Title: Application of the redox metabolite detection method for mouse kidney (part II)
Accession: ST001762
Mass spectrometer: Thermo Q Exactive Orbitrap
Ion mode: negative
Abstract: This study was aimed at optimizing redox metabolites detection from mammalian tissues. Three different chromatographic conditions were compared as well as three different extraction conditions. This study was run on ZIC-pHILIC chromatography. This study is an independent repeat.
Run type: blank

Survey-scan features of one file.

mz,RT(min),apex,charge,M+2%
111.009,9.64,3.5e4,-,-
206.047,9.64,2.8e4,-,-
354.879,9.64,2.5e4,-,-
359.880,9.67,2.9e4,-,-
277.931,9.67,2.6e4,-,-
223.076,9.67,2.6e4,-,-
169.087,9.69,5.0e4,-,-
125.900,9.69,4.0e4,-,-
275.935,9.69,4.0e4,-,-
235.904,9.69,3.9e4,-,-
376.862,9.69,3.8e4,-,-
132.868,9.69,3.4e4,-,-
338.895,9.69,3.2e4,-,-
172.143,9.69,3.2e4,-,-
131.071,9.69,3.0e4,-,-
236.105,9.69,2.9e4,-,-
432.848,9.69,2.8e4,-,-
100.961,9.69,2.5e4,-,-
169.135,9.69,2.5e4,-,-
335.902,9.72,3.1e4,-,-
354.878,9.72,3.0e4,-,-
166.015,9.72,2.6e4,-,-
94.978,9.74,5.4e4,-,-
450.818,9.74,3.6e4,-,-
183.103,9.74,3.5e4,-,-
143.035,9.74,3.4e4,-,-
110.025,9.74,3.2e4,-,-
321.895,9.74,3.0e4,-,-
264.907,9.74,2.8e4,-,-
127.999,9.74,2.5e4,-,-
260.880,9.77,2.7e4,-,-
392.863,9.77,2.6e4,-,-
227.071,9.77,2.6e4,-,-
172.025,9.77,2.4e4,-,-
368.871,9.79,4.1e4,-,-
164.939,9.79,3.8e4,-,-
122.025,9.79,3.3e4,-,-
199.098,9.79,3.3e4,-,-
85.012,9.79,3.1e4,-,-
247.912,9.79,3.0e4,-,-
407.903,9.79,2.8e4,-,-
253.145,9.79,2.7e4,-,-
378.857,9.79,2.6e4,-,-
267.233,9.79,2.4e4,-,-
371.066,9.82,4.4e4,-,-
170.028,9.82,4.3e4,-,-
154.087,9.82,4.2e4,-,-
260.918,9.82,3.1e4,-,-
114.936,9.82,2.9e4,-,-
526.819,9.82,2.7e4,-,-
265.164,9.84,3.4e4,-,-
234.158,9.84,3.2e4,-,-
239.908,9.84,3.0e4,-,-
151.077,9.84,2.7e4,-,-
236.105,9.84,2.7e4,-,-
248.927,9.84,2.6e4,-,-
105.056,9.84,2.5e4,-,-
169.087,9.87,5.3e4,-,-
169.124,9.87,2.7e4,-,-
213.143,9.87,2.7e4,-,-
247.912,9.89,4.0e4,-,-
438.866,9.89,3.2e4,-,-
340.204,9.89,2.7e4,-,-
419.833,9.89,2.6e4,-,-
306.859,9.89,2.5e4,-,-
134.961,9.92,4.2e4,-,-
93.018,9.92,3.7e4,-,-
428.838,9.92,3.5e4,-,-
107.050,9.92,3.3e4,-,-
116.035,9.92,2.7e4,-,-
137.967,9.92,2.5e4,-,-
314.878,9.92,2.4e4,-,-
238.870,9.94,5.0e4,-,-
187.098,9.94,4.2e4,-,-
161.046,9.94,3.5e4,-,-
199.098,9.94,2.6e4,-,-
227.071,9.94,2.5e4,-,-
275.935,9.97,4.5e4,-,-
213.143,9.97,3.3e4,-,-
236.870,9.97,2.8e4,-,-
76.991,9.97,2.5e4,-,-
168.949,9.97,2.5e4,-,-
249.171,9.97,2.4e4,-,-
254.919,9.99,3.4e4,-,-
235.904,9.99,3.3e4,-,-
190.919,9.99,3.3e4,-,-
298.885,9.99,2.4e4,-,-
94.977,10.03,5.1e4,-,-
312.901,10.03,4.4e4,-,-
103.040,10.03,3.6e4,-,-
150.002,10.03,3.5e4,-,-
460.847,10.03,3.3e4,-,-
438.866,10.03,3.2e4,-,-
128.997,10.03,3.1e4,-,-
111.020,10.03,2.8e4,-,-
304.861,10.07,4.4e4,-,-
182.010,10.07,4.2e4,-,-
286.912,10.07,3.9e4,-,-
256.902,10.07,3.4e4,-,-
239.871,10.07,2.9e4,-,-
